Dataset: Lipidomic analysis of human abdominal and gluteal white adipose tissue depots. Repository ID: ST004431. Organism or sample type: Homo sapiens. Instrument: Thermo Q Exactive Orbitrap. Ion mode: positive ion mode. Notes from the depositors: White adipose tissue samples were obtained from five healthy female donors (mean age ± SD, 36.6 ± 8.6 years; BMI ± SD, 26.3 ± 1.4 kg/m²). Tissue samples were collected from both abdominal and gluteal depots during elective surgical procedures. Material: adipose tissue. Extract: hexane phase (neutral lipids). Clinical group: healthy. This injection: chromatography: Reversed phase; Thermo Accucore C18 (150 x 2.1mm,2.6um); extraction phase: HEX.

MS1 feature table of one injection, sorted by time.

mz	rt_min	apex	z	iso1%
277.2165	19.04	1.9e5	-	-
912.7633	19.08	1.4e6	1	68
946.8395	19.08	8.5e5	1	82
905.6946	19.08	7.2e5	-	-
832.8060	19.08	4.3e5	-	-
750.6974	19.08	3.7e5	-	-
293.2115	19.08	3.3e5	-	-
357.1473	19.08	3.3e5	-	-
271.2271	19.08	1.6e5	-	-
586.5430	19.08	1.6e5	-	-
827.6570	19.12	1.3e6	1	62
901.7969	19.12	6.3e5	-	-
430.9146	19.12	5.6e5	-	-
887.7116	19.12	5.4e5	-	-
628.5519	19.12	5.1e5	-	-
807.6492	19.12	4.6e5	-	-
369.1255	19.12	3.8e5	-	-
561.4886	19.12	3.7e5	-	-
510.4612	19.12	3.3e5	-	-
584.5269	19.12	2.7e5	-	-
371.1634	19.12	2.4e5	-	-
879.6847	19.17	1.5e6	1	56
940.7992	19.17	6.8e5	1	79
509.4578	19.17	6.0e5	-	-
931.7019	19.17	4.4e5	-	-
775.6255	19.17	4.4e5	-	-
481.4258	19.17	4.1e5	1	37
314.2692	19.17	3.1e5	-	-
498.9026	19.17	3.0e5	-	-
654.3337	19.17	2.5e5	-	-
343.2957	19.17	2.3e5	-	-
489.3984	19.17	2.1e5	-	-
453.3256	19.17	2.1e5	-	-
268.2123	19.17	1.4e5	-	-
778.7677	19.21	1.6e6	1	56
418.2443	19.21	1.2e6	-	-
976.8335	19.21	9.6e5	-	-
998.8164	19.21	9.3e5	1	90
362.9267	19.21	3.8e5	-	-
284.2952	19.21	2.5e5	-	-
548.5054	19.21	2.1e5	-	-
995.7287	19.25	6.5e5	-	-
340.3575	19.25	2.3e5	-	-
922.8835	19.30	1.1e6	-	-
922.6899	19.30	1.1e6	-	-
903.8191	19.30	4.7e5	-	-
915.7380	19.30	3.1e5	-	-
894.8109	19.34	1.4e6	-	-
827.7351	19.34	4.4e5	-	-
862.7780	19.38	9.0e5	-	-
975.8223	19.38	8.7e5	-	-
880.7355	19.43	1.1e6	-	-
804.7193	19.43	1.1e6	-	-
603.4847	19.47	4.5e5	-	-
700.6299	19.51	1.5e6	-	-
864.7650	19.51	1.2e6	-	-
263.2372	19.73	3.6e5	-	-
953.7582	19.78	1.5e6	-	-
877.7833	19.78	1.3e6	-	-
551.5051	19.78	1.2e6	-	-
873.6087	19.78	1.1e6	-	-
508.3856	19.82	6.2e5	-	-
368.4255	19.82	4.3e5	-	-
600.5082	19.86	7.6e5	-	-
878.6967	19.86	3.3e5	-	-
327.2529	19.95	3.1e5	-	-
855.6863	19.99	1.5e6	1	72
907.7009	19.99	1.0e6	1	67
589.5208	19.99	7.3e5	-	-
892.7939	19.99	6.6e5	-	-
488.3956	19.99	5.4e5	-	-
394.3534	19.99	4.1e5	-	-
269.2115	19.99	3.7e5	-	-
327.3819	19.99	3.0e5	-	-
399.2514	19.99	2.6e5	-	-
752.7159	20.04	1.2e6	1	53
846.8644	20.04	8.1e5	-	-
392.2882	20.04	6.3e5	-	-
680.4825	20.04	3.7e5	-	-
311.2221	20.04	3.5e5	-	-
517.4302	20.04	3.1e5	-	-
396.3679	20.04	2.3e5	-	-
452.3228	20.08	8.2e5	-	-
464.3593	20.08	4.4e5	-	-
468.3908	20.08	3.9e5	-	-
286.2382	20.08	3.4e5	-	-
646.3820	20.08	3.0e5	-	-
423.2003	20.08	3.0e5	-	-
284.2955	20.08	2.4e5	-	-
933.7153	20.12	1.7e6	1	54
509.4576	20.12	1.5e6	1	40
778.7321	20.12	1.1e6	-	-
906.7947	20.12	1.0e6	-	-
942.8146	20.12	9.8e5	1	81
561.4890	20.12	9.5e5	-	-
804.7446	20.12	7.4e5	1	49
843.7456	20.12	6.7e5	-	-
971.7438	20.12	6.6e5	-	-
327.0784	20.12	4.5e5	-	-
355.2849	20.12	4.5e5	-	-
251.0472	20.12	3.9e5	-	-
793.7103	20.12	2.9e5	-	-
829.6676	20.17	1.4e6	1	57
732.6027	20.17	6.7e5	-	-
766.6953	20.17	5.2e5	-	-
587.5055	20.17	4.6e5	-	-
369.1257	20.17	4.4e5	-	-
279.1596	20.17	4.1e5	-	-
570.4582	20.17	4.0e5	-	-
371.3164	20.17	3.8e5	-	-
540.4487	20.17	3.3e5	-	-
1001.8401	20.17	3.3e5	-	-
305.3037	20.17	2.9e5	-	-
997.7435	20.21	1.3e6	1	77
940.8242	20.21	8.8e5	-	-
962.8190	20.21	7.6e5	-	-
726.6998	20.21	5.4e5	-	-
612.5572	20.21	4.5e5	-	-
267.1958	20.21	4.1e5	-	-
300.2900	20.21	3.4e5	-	-
309.2068	20.21	2.5e5	-	-
916.7949	20.26	1.2e6	-	-
920.7169	20.26	1.2e6	-	-
788.6855	20.26	1.1e6	-	-
925.8831	20.26	1.0e6	-	-
537.4894	20.26	8.3e5	-	-
663.4546	20.26	8.1e5	-	-
830.7594	20.26	7.0e5	-	-
544.4590	20.30	4.3e5	-	-
447.2789	20.30	3.5e5	-	-
855.7674	20.34	1.5e6	-	-
854.7660	20.39	1.4e6	-	-
930.8389	20.47	1.1e6	-	-
640.4641	20.52	4.2e5	-	-
805.7277	20.69	1.0e6	-	-
843.6893	20.74	1.5e6	-	-
521.4580	20.74	5.5e5	-	-
850.8621	20.82	1.5e6	-	-
804.7453	20.87	1.7e6	1	43
901.7308	20.87	1.2e6	-	-
263.2374	20.87	5.4e5	-	-
508.3858	20.87	4.9e5	-	-
921.7245	20.95	1.3e6	1	44
817.6693	21.00	9.1e5	-	-
970.8447	21.00	9.1e5	-	-
279.2324	21.00	5.4e5	-	-
589.5200	21.04	1.7e6	1	47
794.7237	21.04	8.9e5	-	-
947.7325	21.04	8.6e5	-	-
955.7720	21.04	8.4e5	-	-
663.4548	21.04	6.3e5	-	-
552.4118	21.04	6.2e5	-	-
488.3956	21.04	6.1e5	-	-
918.8403	21.08	7.7e5	-	-
565.5190	21.08	6.3e5	-	-
295.2273	21.08	4.4e5	-	-
327.3817	21.08	2.6e5	-	-
818.7615	21.13	7.5e5	-	-
958.7921	21.13	5.8e5	-	-
312.3628	21.13	5.7e5	-	-
640.4650	21.13	5.0e5	-	-
945.8314	21.13	4.3e5	-	-
327.2535	21.13	4.2e5	-	-
368.4256	21.13	3.7e5	-	-
638.5722	21.13	3.4e5	-	-
618.3502	21.13	3.3e5	-	-
806.7267	21.13	3.1e5	-	-
420.3326	21.13	2.8e5	-	-
512.4176	21.13	2.5e5	-	-
909.7274	21.17	1.4e6	-	-
919.7720	21.17	1.3e6	-	-
516.4268	21.17	7.4e5	-	-
1004.8633	21.17	6.5e5	-	-
768.7086	21.17	6.0e5	-	-
378.2492	21.17	5.2e5	-	-
297.2430	21.17	4.9e5	-	-
371.3162	21.17	4.6e5	-	-
424.3641	21.17	4.2e5	-	-
309.2066	21.17	2.8e5	-	-
889.7148	21.21	1.4e6	-	-
304.3004	21.21	1.3e6	-	-
961.7450	21.21	1.2e6	-	-
844.7759	21.21	1.1e6	-	-
452.3227	21.21	9.7e5	-	-
509.4943	21.21	4.9e5	-	-
269.2116	21.21	4.8e5	-	-
592.5401	21.21	3.6e5	-	-
327.0785	21.21	3.6e5	-	-
329.0056	21.21	2.9e5	-	-
957.7879	21.26	1.2e6	-	-
966.8476	21.26	1.0e6	-	-
279.1594	21.26	4.2e5	-	-
468.3908	21.26	3.8e5	-	-
526.4319	21.26	3.7e5	-	-
754.7289	21.30	1.0e6	-	-
933.7913	21.39	1.4e6	-	-
943.8444	21.39	8.7e5	-	-
339.2900	21.43	6.9e5	-	-
684.4902	21.43	4.4e5	-	-
877.1196	21.52	1.0e6	-	-
847.7595	21.56	9.5e5	-	-
577.4393	21.56	5.0e5	-	-
877.6419	21.65	1.6e6	1	57
861.8763	21.65	8.1e5	-	-
601.5205	21.78	1.5e6	1	49
835.7643	21.78	1.1e6	-	-
549.4891	21.82	1.5e6	-	-
550.4920	21.86	1.1e6	-	-
851.0884	21.86	4.5e5	-	-
923.7324	21.91	1.1e6	-	-
877.6657	21.91	9.7e5	-	-
263.2374	21.95	5.6e5	-	-
949.7460	22.00	1.3e6	-	-
978.8495	22.04	1.2e6	1	65
899.7313	22.04	5.4e5	-	-
684.4909	22.04	4.1e5	-	-
780.7455	22.08	1.5e6	1	40
940.8329	22.08	1.0e6	1	75
968.8656	22.08	7.3e5	-	-
821.7435	22.08	7.0e5	-	-
797.7446	22.08	6.9e5	-	-
924.7381	22.08	6.3e5	-	-
570.4586	22.08	5.2e5	-	-
613.5602	22.08	3.4e5	-	-
281.2481	22.08	3.3e5	-	-
818.7686	22.08	2.9e5	-	-
868.7466	22.13	1.0e6	-	-
867.7458	22.13	1.0e6	-	-
1006.8816	22.13	7.5e5	1	70
898.8228	22.13	6.0e5	-	-
589.5205	22.13	6.0e5	-	-
936.8384	22.13	5.4e5	-	-
963.7606	22.17	1.6e6	1	57
959.8050	22.17	8.6e5	1	65
617.5520	22.17	4.6e5	-	-
768.7107	22.17	3.5e5	-	-
396.3676	22.17	3.1e5	-	-
284.3317	22.17	3.1e5	-	-
361.2227	22.21	1.6e6	-	-
911.7479	22.21	1.6e6	1	69
563.5410	22.21	1.4e6	1	43
535.5099	22.21	7.7e5	-	-
312.3631	22.21	6.4e5	-	-
313.1438	22.21	5.7e5	-	-
552.4122	22.21	5.5e5	-	-
537.4899	22.21	5.3e5	-	-
329.0058	22.21	3.7e5	-	-
517.4307	22.21	3.3e5	-	-
921.8624	22.21	3.3e5	-	-
496.4228	22.21	2.9e5	-	-
314.2696	22.21	2.9e5	-	-
540.4487	22.21	2.7e5	-	-
796.7413	22.26	1.3e6	-	-
813.7329	22.26	1.2e6	1	68
933.7890	22.26	1.1e6	1	51
791.7519	22.26	9.8e5	1	64
794.7251	22.26	6.8e5	-	-
969.8688	22.26	5.9e5	-	-
424.3647	22.26	3.5e5	-	-
510.4979	22.26	3.3e5	-	-
859.7152	22.26	3.0e5	-	-
399.2518	22.26	2.9e5	-	-
818.7261	22.26	2.9e5	-	-
531.4096	22.26	2.6e5	-	-
332.3316	22.26	2.6e5	-	-
629.5556	22.26	2.4e5	-	-
864.8734	22.30	1.6e6	1	64
872.8094	22.30	1.3e6	1	60
846.7562	22.30	1.1e6	-	-
820.7410	22.30	1.0e6	-	-
864.9157	22.30	1.0e6	-	-
841.7321	22.30	7.9e5	1	62
538.5291	22.30	4.8e5	-	-
954.7385	22.30	4.6e5	-	-
464.3598	22.30	3.8e5	-	-
628.5526	22.30	3.5e5	-	-
792.7098	22.30	3.4e5	-	-
680.4818	22.30	3.4e5	-	-
794.7626	22.30	3.3e5	-	-
512.4175	22.30	3.0e5	-	-
937.7430	22.35	1.5e6	-	-
563.5043	22.35	1.1e6	1	43
646.3823	22.35	5.1e5	-	-
327.0786	22.35	4.6e5	-	-
561.5257	22.35	4.4e5	-	-
614.4847	22.35	3.8e5	-	-
259.1545	22.35	3.6e5	-	-
1002.9019	22.35	3.5e5	-	-
639.5774	22.35	3.3e5	-	-
312.2537	22.35	2.3e5	-	-
383.2050	22.35	2.0e5	-	-
820.7774	22.39	1.5e6	1	57
488.3958	22.39	5.5e5	-	-
251.0474	22.39	3.7e5	-	-
766.6956	22.39	3.5e5	-	-
327.2534	22.39	3.5e5	-	-
664.4586	22.39	3.1e5	-	-
273.1680	22.39	2.2e5	-	-
283.1910	22.39	2.2e5	-	-
537.5249	22.43	1.3e6	-	-
970.8829	22.43	8.5e5	1	89
823.7971	22.43	7.2e5	-	-
509.4944	22.43	7.2e5	-	-
279.1597	22.43	4.7e5	-	-
795.7263	22.43	4.6e5	-	-
610.5421	22.43	3.7e5	-	-
327.0091	22.43	3.6e5	-	-
584.5257	22.43	3.4e5	-	-
313.3655	22.43	2.0e5	-	-
277.2166	22.43	1.8e5	-	-
313.2742	22.48	7.9e5	-	-
1008.8929	22.48	7.6e5	-	-
508.3859	22.48	4.3e5	-	-
420.3333	22.48	4.1e5	-	-
362.2262	22.48	3.8e5	-	-
530.4059	22.48	1.6e5	-	-
848.8078	22.52	1.2e6	1	72
447.2790	22.52	4.2e5	-	-
489.3992	22.52	3.0e5	-	-
328.2485	22.52	2.6e5	-	-
447.3484	22.52	2.1e5	-	-
355.2861	22.65	4.8e5	-	-
976.8874	22.70	9.2e5	-	-
822.7942	22.74	1.5e6	1	40
408.3695	22.74	4.3e5	-	-
327.3821	22.74	3.9e5	-	-
863.7944	22.83	1.2e6	-	-
950.8706	22.83	5.9e5	-	-
877.9778	22.92	8.1e5	-	-
879.0351	22.92	7.6e5	-	-
474.3075	22.92	4.3e5	-	-
839.7498	22.96	5.6e5	-	-
941.7281	22.96	5.5e5	-	-
610.5421	22.96	3.5e5	-	-
1019.7451	23.01	4.8e5	-	-
589.5564	23.05	6.1e5	-	-
865.7662	23.05	5.5e5	-	-
399.2516	23.05	2.7e5	-	-
867.7815	23.09	1.5e6	1	68
845.8006	23.09	8.0e5	1	61
1008.8953	23.09	7.6e5	1	81
259.1542	23.09	4.9e5	-	-
608.5709	23.09	3.6e5	-	-
766.6571	23.09	2.6e5	-	-
993.7318	23.14	6.7e5	-	-
438.3800	23.14	6.5e5	-	-
915.7174	23.14	5.3e5	-	-
1020.7537	23.14	2.8e5	-	-
658.5108	23.14	2.7e5	-	-
895.7731	23.18	1.2e6	1	69
939.7780	23.18	6.5e5	-	-
991.7921	23.18	4.9e5	1	62
813.7337	23.18	4.6e5	-	-
924.8567	23.18	4.1e5	-	-
523.4736	23.18	3.7e5	-	-
1061.7210	23.18	3.6e5	-	-
874.8248	23.23	1.3e6	1	81
591.5720	23.23	9.4e5	1	40
980.8649	23.23	8.4e5	1	48
1036.9300	23.23	7.2e5	1	55
942.7361	23.23	5.6e5	1	72
949.8203	23.27	8.8e5	1	62
565.5210	23.27	6.3e5	1	36
378.2493	23.27	4.8e5	-	-
959.9662	23.27	3.9e5	-	-
549.4888	23.27	3.8e5	-	-
1154.0153	23.27	3.2e5	-	-
907.7748	23.27	2.8e5	-	-
943.8540	23.27	2.4e5	-	-
380.3379	23.27	2.3e5	-	-
959.7830	23.31	8.0e5	-	-
980.8136	23.31	7.8e5	-	-
959.9858	23.31	7.8e5	-	-
1031.8227	23.31	6.9e5	1	74
887.7474	23.31	3.9e5	-	-
900.8404	23.31	3.9e5	-	-
940.7725	23.31	3.1e5	-	-
844.7421	23.31	2.1e5	-	-
830.7288	23.31	1.9e5	-	-
738.6265	23.31	1.7e5	-	-
1015.8685	23.31	1.6e5	-	-
965.7776	23.36	1.1e6	1	76
591.5360	23.36	1.0e6	1	44
593.5516	23.36	7.3e5	1	50
822.7929	23.36	6.5e5	-	-
619.5673	23.36	4.0e5	-	-
955.7494	23.36	3.5e5	-	-
956.7523	23.36	3.4e5	-	-
728.5172	23.36	3.1e5	-	-
923.8728	23.36	2.5e5	-	-
563.5053	23.36	2.1e5	-	-
545.4619	23.36	1.9e5	-	-
913.7638	23.40	1.7e6	1	67
869.7587	23.40	1.5e6	1	68
892.9081	23.40	8.0e5	-	-
430.9147	23.40	7.0e5	-	-
482.4064	23.40	6.4e5	-	-
512.4170	23.40	4.5e5	-	-
464.3594	23.40	3.9e5	-	-
1101.7520	23.40	3.4e5	-	-
